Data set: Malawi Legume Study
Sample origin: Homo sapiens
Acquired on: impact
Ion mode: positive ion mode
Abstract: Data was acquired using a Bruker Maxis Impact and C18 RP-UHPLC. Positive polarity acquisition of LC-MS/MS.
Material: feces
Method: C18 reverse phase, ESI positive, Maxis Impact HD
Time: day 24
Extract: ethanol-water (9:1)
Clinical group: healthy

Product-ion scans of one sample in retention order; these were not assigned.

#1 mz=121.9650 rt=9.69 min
Peak m/z | 85.887 | 121.965
abundance | 0.12 | 1.00

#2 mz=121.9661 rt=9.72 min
Peak m/z | 93.070 | 121.966
abundance | 0.08 | 1.00

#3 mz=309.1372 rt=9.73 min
Peak m/z | 90.973 | 107.966 | 131.046 | 140.903 | 142.950 | 172.979 | 175.034 | 195.976 | 224.121 | 235.132 | 259.045 | 263.957 | 307.156
abundance | 0.43 | 0.37 | 0.59 | 0.45 | 0.65 | 1.00 | 0.55 | 0.45 | 0.55 | 0.45 | 0.55 | 0.47 | 0.84

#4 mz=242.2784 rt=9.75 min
Peak m/z | 85.100 | 106.952 | 107.968 | 113.129 | 122.084 | 134.975 | 158.951 | 175.945 | 176.032 | 182.165 | 184.908 | 198.101
abundance | 0.59 | 0.42 | 1.00 | 0.29 | 0.29 | 0.30 | 0.28 | 0.32 | 0.41 | 0.36 | 0.29 | 0.29

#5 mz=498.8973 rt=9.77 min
Peak m/z | 90.976 | 91.979 | 92.934 | 130.972 | 158.960 | 159.961 | 165.015 | 165.925 | 176.132 | 197.014 | 204.060 | 226.951 | 362.880 | 362.927 | 403.019 | 415.209 | 437.212 | 496.825
abundance | 0.69 | 0.08 | 0.09 | 0.09 | 0.37 | 0.07 | 0.09 | 0.09 | 0.07 | 0.08 | 0.08 | 1.00 | 0.08 | 0.14 | 0.09 | 0.08 | 0.08 | 0.18

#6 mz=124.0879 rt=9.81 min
Peak m/z | 74.943 | 83.059 | 84.044 | 116.971 | 124.087
abundance | 0.01 | 0.04 | 0.01 | 0.01 | 1.00

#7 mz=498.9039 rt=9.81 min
Peak m/z | 87.042 | 90.975 | 158.964 | 168.040 | 184.888 | 203.126 | 216.923 | 226.885 | 226.953 | 247.204 | 276.948 | 294.937 | 349.128 | 362.927 | 363.923 | 429.030 | 467.350 | 496.499
abundance | 0.06 | 0.28 | 0.23 | 0.09 | 0.06 | 0.06 | 0.07 | 0.06 | 1.00 | 0.09 | 0.09 | 0.15 | 0.09 | 0.10 | 0.06 | 0.07 | 0.07 | 0.06

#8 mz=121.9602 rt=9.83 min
Peak m/z | 94.064 | 107.072
abundance | 1.00 | 0.95

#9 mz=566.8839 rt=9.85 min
Peak m/z | 90.975 | 158.964 | 162.995 | 226.954 | 264.256 | 264.275 | 265.278 | 273.105 | 282.272 | 294.939 | 310.316 | 334.971 | 344.273 | 362.927 | 383.023 | 430.919 | 435.069 | 563.380
abundance | 0.41 | 0.37 | 0.10 | 1.00 | 0.12 | 0.12 | 0.10 | 0.10 | 0.15 | 0.22 | 0.12 | 0.11 | 0.17 | 0.67 | 0.11 | 0.29 | 0.11 | 0.10

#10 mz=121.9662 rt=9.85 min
Peak m/z | 80.937 | 121.965
abundance | 0.09 | 1.00

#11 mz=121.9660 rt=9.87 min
Peak m/z | 95.910 | 98.952 | 121.966
abundance | 0.03 | 0.03 | 1.00

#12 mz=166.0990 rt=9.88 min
Peak m/z | 107.058 | 108.057 | 124.086 | 125.071 | 125.088 | 148.085 | 149.086 | 151.010 | 166.101
abundance | 0.06 | 0.07 | 0.73 | 0.10 | 0.05 | 0.05 | 0.07 | 0.13 | 1.00

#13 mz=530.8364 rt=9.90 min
Peak m/z | 90.976 | 158.964 | 161.023 | 200.948 | 226.952 | 294.938 | 362.928
abundance | 0.18 | 0.17 | 0.04 | 0.04 | 1.00 | 0.06 | 0.05

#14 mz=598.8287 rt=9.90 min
Peak m/z | 90.976 | 158.965 | 226.953 | 263.962 | 294.940 | 310.318 | 329.333 | 362.922 | 368.938 | 376.953 | 394.889 | 396.025 | 430.915 | 504.937 | 531.173 | 596.387 | 596.610 | 596.901
abundance | 0.12 | 0.49 | 1.00 | 0.10 | 0.08 | 0.08 | 0.08 | 0.31 | 0.07 | 0.11 | 0.09 | 0.08 | 0.09 | 0.07 | 0.08 | 0.11 | 0.08 | 0.09

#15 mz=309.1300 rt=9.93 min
Peak m/z | 90.976 | 106.948 | 107.965 | 116.105 | 142.937 | 150.120 | 163.072 | 172.980 | 184.888 | 187.117 | 190.990 | 231.055 | 240.908 | 241.048 | 270.277 | 293.125 | 307.158 | 309.133
abundance | 0.13 | 0.06 | 0.05 | 0.06 | 0.07 | 0.05 | 0.06 | 0.11 | 0.06 | 0.07 | 0.06 | 0.06 | 0.06 | 0.06 | 0.07 | 0.09 | 0.06 | 1.00

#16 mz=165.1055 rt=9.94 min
Peak m/z | 83.060 | 108.051 | 123.094 | 124.087 | 125.083 | 147.091 | 148.085 | 162.999
abundance | 0.25 | 0.13 | 0.11 | 1.00 | 0.32 | 0.12 | 0.22 | 0.15

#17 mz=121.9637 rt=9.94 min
Peak m/z | 80.927 | 121.965
abundance | 0.04 | 1.00

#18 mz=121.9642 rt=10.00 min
Peak m/z | 121.074 | 121.965 | 122.076 | 122.095
abundance | 0.06 | 1.00 | 0.06 | 0.17

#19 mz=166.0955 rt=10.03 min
Peak m/z | 84.035 | 107.059 | 120.079 | 124.086 | 125.086 | 148.083 | 166.098
abundance | 0.06 | 0.05 | 0.04 | 0.55 | 0.07 | 0.04 | 1.00

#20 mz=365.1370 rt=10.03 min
Peak m/z | 90.976 | 91.979 | 92.980 | 104.009 | 158.964 | 159.971 | 163.000 | 184.888 | 226.892 | 226.953 | 234.969 | 243.110 | 282.966 | 298.970 | 307.113 | 320.926 | 347.193 | 365.138
abundance | 1.00 | 0.04 | 0.05 | 0.05 | 0.49 | 0.07 | 0.06 | 0.05 | 0.05 | 0.60 | 0.05 | 0.06 | 0.05 | 0.09 | 0.05 | 0.05 | 0.05 | 0.28

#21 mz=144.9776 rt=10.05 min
Peak m/z | 121.966 | 123.963 | 131.962
abundance | 1.00 | 0.05 | 0.15

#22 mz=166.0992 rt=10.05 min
Peak m/z | 84.043 | 108.080 | 123.088 | 124.087 | 125.074 | 148.090 | 166.101
abundance | 0.07 | 0.06 | 0.06 | 1.00 | 0.07 | 0.06 | 0.79

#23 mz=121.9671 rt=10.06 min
Peak m/z | 103.957 | 106.061 | 121.965
abundance | 0.02 | 0.03 | 1.00

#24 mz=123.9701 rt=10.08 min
Peak m/z | 83.060 | 107.060
abundance | 1.00 | 0.31

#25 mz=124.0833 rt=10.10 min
Peak m/z | 83.058 | 95.059 | 124.086
abundance | 0.02 | 0.01 | 1.00

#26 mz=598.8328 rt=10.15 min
Peak m/z | 90.976 | 158.965 | 184.889 | 226.951 | 265.961 | 294.898 | 294.935 | 297.002 | 327.912 | 362.925 | 430.915 | 430.954 | 504.857 | 532.969 | 596.385 | 596.587 | 597.295
abundance | 0.16 | 0.20 | 0.05 | 1.00 | 0.04 | 0.06 | 0.18 | 0.04 | 0.05 | 0.32 | 0.16 | 0.05 | 0.04 | 0.04 | 0.05 | 0.04 | 0.05

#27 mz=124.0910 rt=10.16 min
Peak m/z | 83.058 | 84.044 | 84.076 | 101.097
abundance | 1.00 | 0.33 | 0.28 | 0.61

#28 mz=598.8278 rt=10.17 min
Peak m/z | 90.977 | 109.100 | 158.965 | 177.079 | 200.957 | 202.900 | 226.950 | 242.282 | 279.934 | 292.043 | 294.939 | 339.289 | 362.933 | 430.915 | 434.950 | 464.857 | 512.342 | 528.873
abundance | 0.34 | 0.07 | 0.41 | 0.06 | 0.23 | 0.08 | 1.00 | 0.07 | 0.06 | 0.07 | 0.29 | 0.07 | 0.19 | 0.12 | 0.09 | 0.07 | 0.07 | 0.06

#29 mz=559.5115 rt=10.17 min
Peak m/z | 135.005 | 158.961 | 161.019 | 200.954 | 216.918 | 226.953 | 256.927 | 286.990 | 327.966 | 345.318 | 355.164 | 378.378 | 390.942 | 488.917 | 493.995 | 541.545 | 542.539 | 559.520
abundance | 0.09 | 0.16 | 0.10 | 0.09 | 0.13 | 0.63 | 0.13 | 0.09 | 0.10 | 0.09 | 0.09 | 0.10 | 0.09 | 0.09 | 0.12 | 0.16 | 0.12 | 1.00

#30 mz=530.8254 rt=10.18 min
Peak m/z | 80.949 | 82.943 | 90.974 | 158.962 | 162.990 | 190.020 | 213.982 | 226.900 | 226.952 | 227.957 | 362.925 | 393.068 | 395.036 | 470.275
abundance | 0.05 | 0.06 | 0.19 | 0.37 | 0.05 | 0.05 | 0.05 | 0.06 | 1.00 | 0.06 | 0.05 | 0.05 | 0.06 | 0.04

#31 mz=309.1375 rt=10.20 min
Peak m/z | 90.976 | 99.116 | 107.967 | 139.036 | 139.062 | 163.000 | 172.981 | 176.029 | 176.064 | 184.972 | 240.905 | 258.906 | 263.952 | 268.304 | 270.279 | 286.015 | 307.188 | 307.220
abundance | 0.84 | 0.50 | 0.50 | 0.52 | 0.60 | 0.40 | 0.42 | 0.40 | 0.50 | 0.44 | 1.00 | 0.56 | 0.36 | 0.46 | 0.94 | 0.74 | 0.98 | 0.46

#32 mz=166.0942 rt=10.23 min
Peak m/z | 82.064 | 83.059 | 107.056 | 124.090 | 125.084 | 148.083 | 163.118 | 163.869
abundance | 0.26 | 0.23 | 0.25 | 1.00 | 0.95 | 0.57 | 0.24 | 0.29

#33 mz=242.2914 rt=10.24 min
Peak m/z | 80.946 | 85.100 | 86.107 | 87.976 | 90.978 | 99.114 | 107.969 | 113.115 | 126.092 | 130.964 | 158.052 | 172.989 | 173.095 | 174.104 | 179.107 | 220.868
abundance | 0.20 | 0.20 | 0.28 | 0.14 | 0.17 | 0.15 | 1.00 | 0.15 | 0.23 | 0.25 | 0.20 | 0.25 | 0.19 | 0.27 | 0.13 | 0.13

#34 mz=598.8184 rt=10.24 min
Peak m/z | 90.978 | 158.945 | 158.967 | 226.922 | 226.952 | 258.896 | 270.978 | 294.944 | 340.305 | 362.925 | 430.915 | 444.961 | 460.865 | 504.915 | 525.475 | 529.042 | 596.375 | 596.603
abundance | 0.19 | 0.14 | 0.27 | 0.15 | 1.00 | 0.09 | 0.11 | 0.13 | 0.07 | 0.45 | 0.11 | 0.09 | 0.08 | 0.09 | 0.08 | 0.07 | 0.14 | 0.12

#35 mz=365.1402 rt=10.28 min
Peak m/z | 80.948 | 90.975 | 144.985 | 158.964 | 159.969 | 184.895 | 226.952 | 227.919 | 227.956 | 229.045 | 237.114 | 251.038 | 293.899 | 294.941 | 295.084 | 347.311 | 363.186 | 365.141
abundance | 0.05 | 0.82 | 0.05 | 0.95 | 0.05 | 0.05 | 1.00 | 0.07 | 0.09 | 0.07 | 0.10 | 0.05 | 0.06 | 0.07 | 0.05 | 0.09 | 0.05 | 0.42

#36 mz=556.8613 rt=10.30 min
Peak m/z | 82.945 | 90.978 | 158.963 | 164.925 | 184.891 | 217.081 | 219.027 | 226.954 | 231.060 | 284.912 | 319.397 | 343.210 | 345.328 | 427.016 | 490.949 | 552.621 | 553.855 | 554.369
abundance | 0.41 | 1.00 | 0.67 | 0.48 | 0.37 | 0.57 | 0.37 | 0.96 | 0.35 | 0.45 | 0.45 | 0.39 | 0.36 | 0.37 | 0.44 | 0.35 | 0.40 | 0.37

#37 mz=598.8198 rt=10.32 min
Peak m/z | 90.975 | 128.951 | 158.967 | 162.997 | 172.978 | 226.952 | 256.914 | 279.930 | 294.932 | 326.947 | 362.875 | 362.928 | 363.925 | 430.916 | 510.952 | 530.995 | 596.586 | 597.315
abundance | 0.21 | 0.07 | 0.40 | 0.09 | 0.08 | 1.00 | 0.10 | 0.07 | 0.07 | 0.08 | 0.09 | 0.48 | 0.13 | 0.18 | 0.07 | 0.09 | 0.16 | 0.08

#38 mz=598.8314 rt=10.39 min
Peak m/z | 90.975 | 132.986 | 155.963 | 158.967 | 226.952 | 227.966 | 239.986 | 260.956 | 270.999 | 294.938 | 297.162 | 299.148 | 362.931 | 371.739 | 430.905 | 464.898 | 479.106 | 596.604
abundance | 0.19 | 0.11 | 0.07 | 0.48 | 1.00 | 0.07 | 0.06 | 0.06 | 0.06 | 0.19 | 0.10 | 0.07 | 0.19 | 0.06 | 0.07 | 0.06 | 0.06 | 0.08

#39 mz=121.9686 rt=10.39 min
Peak m/z | 80.941 | 121.966
abundance | 0.04 | 1.00

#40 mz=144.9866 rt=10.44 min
Peak m/z | 121.966 | 131.961
abundance | 1.00 | 0.11

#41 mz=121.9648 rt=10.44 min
Peak m/z | 107.074 | 108.779 | 121.966
abundance | 0.05 | 0.10 | 1.00

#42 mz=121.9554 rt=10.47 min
Peak m/z | 80.940 | 100.002
abundance | 0.62 | 1.00
